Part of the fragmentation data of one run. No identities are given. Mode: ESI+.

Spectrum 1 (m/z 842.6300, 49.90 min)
657.6152 999
784.6456 528
824.7339 300
783.5894 205
184.0715 145
656.6719 133
655.7179 116
572.4964 97
782.4386 89
825.7499 74
651.6179 59
673.4171 55
701.5699 55
627.6672 48

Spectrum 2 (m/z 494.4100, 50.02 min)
184.0731 999
104.1070 152
100.1115 40
95.0855 38
438.1847 34
435.2616 28
261.8322 24
323.3679 22

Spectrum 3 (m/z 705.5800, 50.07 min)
184.0730 999
185.0767 268
186.0773 114
124.9994 21

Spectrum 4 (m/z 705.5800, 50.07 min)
184.0203 999
185.0029 323
185.9989 164
687.5870 162

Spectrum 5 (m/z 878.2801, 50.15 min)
355.0546 999
815.3191 490
445.0824 305
371.0500 281
503.1168 251
429.1124 250
281.0799 216
819.6062 166
267.0498 133
577.2487 118
519.1952 98
341.0562 92
184.0012 72
814.5225 68

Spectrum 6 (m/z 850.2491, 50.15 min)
815.1724 999
355.0508 577
445.0799 194
429.0724 185
371.0825 181
503.0500 174
280.9904 140
577.0963 126
341.0663 80
814.1046 68
832.5719 66
799.2090 60
184.0035 60
831.7563 60

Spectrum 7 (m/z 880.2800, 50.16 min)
817.0167 999
355.1714 844
357.1271 560
356.1569 425
371.2032 310
793.5454 303
820.7241 281
505.1943 268
431.2034 265
373.1868 253
446.2327 232
445.2031 214
862.8019 211
372.1973 187

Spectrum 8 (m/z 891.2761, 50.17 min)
707.5969 999
706.6726 450
873.7257 422
708.6855 345
872.7268 323
728.5309 151
729.7550 133
812.3590 123
828.3030 111
703.9659 101
832.7267 94
855.6630 88
725.9537 88
679.6100 87

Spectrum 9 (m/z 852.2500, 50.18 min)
817.1051 999
355.0976 221
793.5496 165
357.0047 128
505.1743 115
356.0563 85
431.0935 81
373.0377 72
281.0905 70
834.6104 68
520.9725 63
578.2406 56
371.0853 56
833.6084 42

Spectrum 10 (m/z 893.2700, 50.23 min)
875.7194 999
708.8301 872
874.8705 497
833.6296 430
630.7107 346
637.8723 337
742.2346 291
504.1217 286
709.7764 285
829.9655 277
834.7986 271
291.0019 213
605.8450 199
385.2345 195

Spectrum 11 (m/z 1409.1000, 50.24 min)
889.6510 999
706.6272 653
703.6525 586
720.6372 93
717.7639 34
886.8334 26
704.7184 24
705.7991 21

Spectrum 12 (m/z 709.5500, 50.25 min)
184.0731 999
185.0768 381
186.0775 294
187.0807 42
124.9998 38

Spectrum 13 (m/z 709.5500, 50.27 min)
184.0074 999
184.9806 434
185.9932 350
186.9381 50

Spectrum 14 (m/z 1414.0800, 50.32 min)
707.6027 999
706.6022 574
708.5683 547
721.6057 138
722.6260 85
720.5825 83
890.6244 60
1355.0552 47
891.6359 47
889.6653 26
709.3005 25

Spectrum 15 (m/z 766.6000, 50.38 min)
183.9471 999
625.5450 987
707.4880 870
583.5146 206
721.5010 178
708.4662 165
624.5229 114
766.5994 106
748.6262 94
623.5063 85
749.5349 37
480.4185 35
626.2516 33
184.9354 31

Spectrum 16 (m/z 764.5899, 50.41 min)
184.0730 999
623.5013 218
337.2725 111
339.2921 67
95.0856 52
109.1011 42
105.0697 41
121.1011 31
91.0542 30
734.6768 28
564.9566 26
129.0701 26
133.1017 25
712.1180 21

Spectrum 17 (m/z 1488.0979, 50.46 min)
782.6364 999
706.5773 830
720.5945 131
796.7094 118
965.8093 65
889.6271 49
1429.0454 43
781.8498 42
783.3723 31
707.5300 27

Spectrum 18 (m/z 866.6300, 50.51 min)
681.6128 999
848.5594 702
542.6616 390
808.6776 389
807.5541 353
803.1548 267
184.0463 212
541.6826 193
806.6224 147
563.0109 114
704.5707 105
804.1610 103
725.5281 86
496.4719 79

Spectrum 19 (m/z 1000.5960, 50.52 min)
982.5723 999
941.8141 411
374.2665 366
940.8634 204
823.1047 185
842.8888 168
806.5634 165
914.5626 141
983.3976 137
958.7241 129
690.3580 129
706.8254 110
335.2586 109
925.8027 107

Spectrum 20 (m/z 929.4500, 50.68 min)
911.5963 999
870.6980 505
869.6437 459
732.6965 238
706.3871 163
827.7112 157
746.6262 124
673.4091 116
551.4385 101
852.5432 84
669.5310 82
763.5503 73
801.3840 71
803.3175 67

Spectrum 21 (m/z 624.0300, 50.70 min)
184.0171 999
606.4690 589
337.2457 335
313.3485 293
564.4606 290
339.3556 211
496.3724 176
605.5754 157
185.1082 144
561.5026 133
567.4420 132
221.0756 123
439.4055 113
568.4236 108

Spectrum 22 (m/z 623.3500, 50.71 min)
605.5009 999
184.0746 871
567.3899 599
313.3267 463
337.3374 408
564.4312 311
606.4584 266
185.1412 220
604.8062 218
339.3999 174
577.5701 159
511.3668 128
560.6404 123
565.3072 121

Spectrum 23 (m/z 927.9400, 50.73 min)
909.7501 999
910.6552 916
868.6396 706
867.4258 424
927.9381 384
550.4833 284
478.4341 271
891.6569 240
869.4862 216
892.5930 214
744.6547 205
883.3514 200
826.6592 179
586.2199 139

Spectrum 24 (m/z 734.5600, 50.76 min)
184.0412 999
185.0052 296
186.0173 109

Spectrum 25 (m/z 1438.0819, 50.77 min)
732.6127 999
706.5969 865
746.6262 142
720.6234 131
915.7307 63
1379.0972 63
889.6515 56

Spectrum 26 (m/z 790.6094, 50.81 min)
649.6056 999
605.6365 545
732.6621 408
184.0452 85
772.6577 23
650.5810 21
604.8223 20
731.7330 20

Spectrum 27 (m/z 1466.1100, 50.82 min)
733.5925 999
732.6101 583
734.5736 565
747.5968 150
748.5687 84
746.5999 82
916.6560 69
1407.1248 61
917.7190 36
915.6044 30

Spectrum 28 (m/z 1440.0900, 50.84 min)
733.6299 999
707.6177 898
734.6224 611
706.6160 582
732.6486 563
708.6115 467
721.6289 130
747.6383 127
748.6470 89
720.6855 85
1381.1100 84
746.6400 76
722.6664 66
916.6924 63

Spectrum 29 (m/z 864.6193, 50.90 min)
806.7103 999
846.6676 307
679.7416 292
805.7299 123
184.0884 117
804.6931 92
651.6547 62
801.6039 47
540.5996 42
822.7678 28
478.5186 27
828.9612 26
723.6353 26
608.4177 25

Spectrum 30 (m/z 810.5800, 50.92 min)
184.0732 999
185.0768 300
186.0775 245
124.9998 77
187.0808 45

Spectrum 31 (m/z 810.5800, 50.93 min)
183.9741 999
184.9721 333
185.9672 263
186.9983 40
751.6138 25

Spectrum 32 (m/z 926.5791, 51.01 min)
908.7732 999
867.7297 928
584.7363 450
866.6550 410
479.5544 386
864.4559 257
909.6782 256
732.5663 252
625.5481 205
828.5474 184
806.7562 183
551.6937 179
840.6318 171
550.5743 161

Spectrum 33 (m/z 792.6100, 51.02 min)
623.5676 999
651.5587 492
183.9811 477
607.6521 275
774.5918 264
733.6381 223
734.6179 207
732.5886 66
609.5011 46
650.5845 46
605.5847 44
606.6986 37
649.5947 34
624.5514 32

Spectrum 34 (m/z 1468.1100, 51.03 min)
184.0731 999
185.0768 219
186.0775 109
124.9997 45

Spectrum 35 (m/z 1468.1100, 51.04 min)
734.5975 999
733.6150 728
735.5867 712
736.5952 261
732.6254 260
748.6332 140
749.6418 110
747.6420 105
1409.1957 80
918.7416 60
917.6587 58
750.6129 39
746.5889 38
916.6848 28

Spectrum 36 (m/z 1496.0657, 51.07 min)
764.6874 999
732.5903 961
748.6193 327
1129.7014 264
1130.6494 217
778.5061 195
763.5989 192
1437.1957 188
762.7383 129
733.6191 111
746.7050 89
1436.1327 80
1478.2795 74
734.5598 66

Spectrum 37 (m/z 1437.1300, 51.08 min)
915.6736 999
732.6028 966
705.6494 634
746.6465 95
733.6244 71
916.7092 67
704.7557 56
719.7421 41
917.7887 40
734.6720 31
703.7305 21

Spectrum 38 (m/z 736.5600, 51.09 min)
184.0731 999
186.0775 399
185.0768 367
187.0808 97
124.9997 82
127.0040 29

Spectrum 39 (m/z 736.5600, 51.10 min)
184.0052 999
186.0135 510
185.0151 500
187.0366 100
677.5964 80
718.5887 62
187.9458 23

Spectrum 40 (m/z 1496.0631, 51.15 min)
766.6228 999
732.7181 738
1131.9808 344
1131.0619 334
765.6561 300
734.7036 272
764.7384 207
733.6724 181
1439.2141 180
780.6769 137
746.7001 125
792.6916 111
748.5892 100
747.6389 93

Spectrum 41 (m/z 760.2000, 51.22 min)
184.0181 999
371.0871 292
355.0779 268
185.0183 150
445.1118 137
700.5115 95
429.1775 68
701.5421 65
742.5812 46
266.9714 35
281.0850 31
505.2307 28
741.7544 27
341.0161 23

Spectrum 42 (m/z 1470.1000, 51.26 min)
184.0731 999
185.0767 246
186.0774 212
124.9998 44
187.0806 30

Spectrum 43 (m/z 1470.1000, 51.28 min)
735.6357 999
736.5991 808
734.6318 710
737.6454 475
733.5839 469
732.6083 164
738.7866 162
749.6686 152
747.5913 126
750.6107 122
764.6962 116
1411.1385 106
748.7209 105
1103.9376 94

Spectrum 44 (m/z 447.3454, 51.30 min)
289.1087 999
141.0789 661
307.1446 315
85.1094 164
99.1125 146
149.0013 60
431.2299 55

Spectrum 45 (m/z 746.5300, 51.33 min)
184.0200 999
687.5349 513
364.2393 329
686.5356 282
198.0406 199
728.5476 176
362.2404 143
383.2490 142
563.5392 114
622.5316 112
562.5940 75
385.2728 25
494.3842 24
621.5601 23

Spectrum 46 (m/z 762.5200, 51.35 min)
184.0172 999
744.5836 769
703.5514 554
702.5830 305
357.1093 281
373.1093 277
371.1016 255
355.0828 248
577.5458 223
621.5652 191
372.1362 155
356.0769 148
447.1058 137
579.5748 111

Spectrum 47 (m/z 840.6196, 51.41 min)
655.5736 999
699.5792 439
782.6144 188
656.3574 41
822.5938 37
780.5098 31

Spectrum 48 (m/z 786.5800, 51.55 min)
184.0732 999
186.0775 363
185.0769 356
645.4843 237
164.0081 78
187.0810 75
623.5031 75
120.9661 51
124.9998 35
743.4628 24

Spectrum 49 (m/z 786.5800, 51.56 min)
743.5023 999
645.5253 806
183.9990 616
184.9992 286
185.9866 267
663.5554 66
727.5303 45
186.9857 44
744.4368 34

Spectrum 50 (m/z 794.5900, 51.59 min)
184.0025 999
776.5057 387
185.0056 240
653.5984 166
735.5386 141
625.5669 102
186.0777 71
611.5210 51
734.7638 47
651.5326 43
751.6211 43
652.6132 34
750.5916 33
777.5720 33

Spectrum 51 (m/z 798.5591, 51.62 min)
780.5946 999
183.9984 873
738.5278 691
739.5558 476
615.5580 128
614.5731 125
478.3539 64
496.3394 56
781.6074 47
613.5771 44
198.0581 27
184.9956 21

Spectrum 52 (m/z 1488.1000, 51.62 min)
782.5959 999
706.6088 703
783.6094 251
965.6729 226
966.6978 211
705.6426 157
756.6042 115
796.6112 112
720.5878 97
755.6754 74
1429.1674 51
732.6079 43
754.6547 41
889.6332 34

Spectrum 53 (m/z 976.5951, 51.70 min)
917.6414 999
958.8103 937
940.8002 900
734.7454 727
546.4273 488
393.4038 422
848.9268 384
728.7449 383
735.7483 381
960.0475 347
806.7050 321
793.6746 310
647.8646 303
594.6188 269

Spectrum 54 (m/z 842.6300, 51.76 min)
657.6108 999
784.6167 362
656.6196 155
824.5437 100
655.6112 92
783.6007 75
183.9535 72
701.5721 66
782.6346 30

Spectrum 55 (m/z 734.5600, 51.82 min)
183.9884 999
184.9693 294
185.9593 121

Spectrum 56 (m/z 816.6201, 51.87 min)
758.5940 999
675.5820 321
631.5841 316
184.0094 293
798.6036 189
757.6589 120
756.6053 87
630.7369 34
629.5906 33
496.5029 26
799.6023 21
632.5387 21

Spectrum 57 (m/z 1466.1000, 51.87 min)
733.5853 999
732.5956 637
734.6030 562
747.6300 165
746.5762 89
748.6832 83
1407.1077 63
916.6775 55
759.6229 49
917.6483 42
707.5731 37
706.5916 31
915.6709 27
760.6638 25

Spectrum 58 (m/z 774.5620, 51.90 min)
184.0173 999
756.5925 869
715.5950 599
714.5616 319
633.5513 190
591.5599 139
590.5923 85
389.2893 78
388.3266 71
757.6337 57
390.2785 56
589.6855 34
603.6206 33
574.6068 31

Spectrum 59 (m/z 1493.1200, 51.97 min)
759.6188 999
760.6157 962
734.5978 936
733.5964 895
761.5997 437
758.6121 423
732.6151 386
735.6161 296
1434.2030 159
773.7463 146
748.5997 146
774.7051 145
747.5868 130
943.7207 64

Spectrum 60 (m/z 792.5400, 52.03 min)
651.5807 999
650.6081 162
184.0348 131
649.6272 72
652.3176 36

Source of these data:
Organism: Mus musculus
MS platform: LTQ Orbitrap Velos
Method: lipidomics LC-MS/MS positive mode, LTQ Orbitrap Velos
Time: 7 days
Material: lung
Project: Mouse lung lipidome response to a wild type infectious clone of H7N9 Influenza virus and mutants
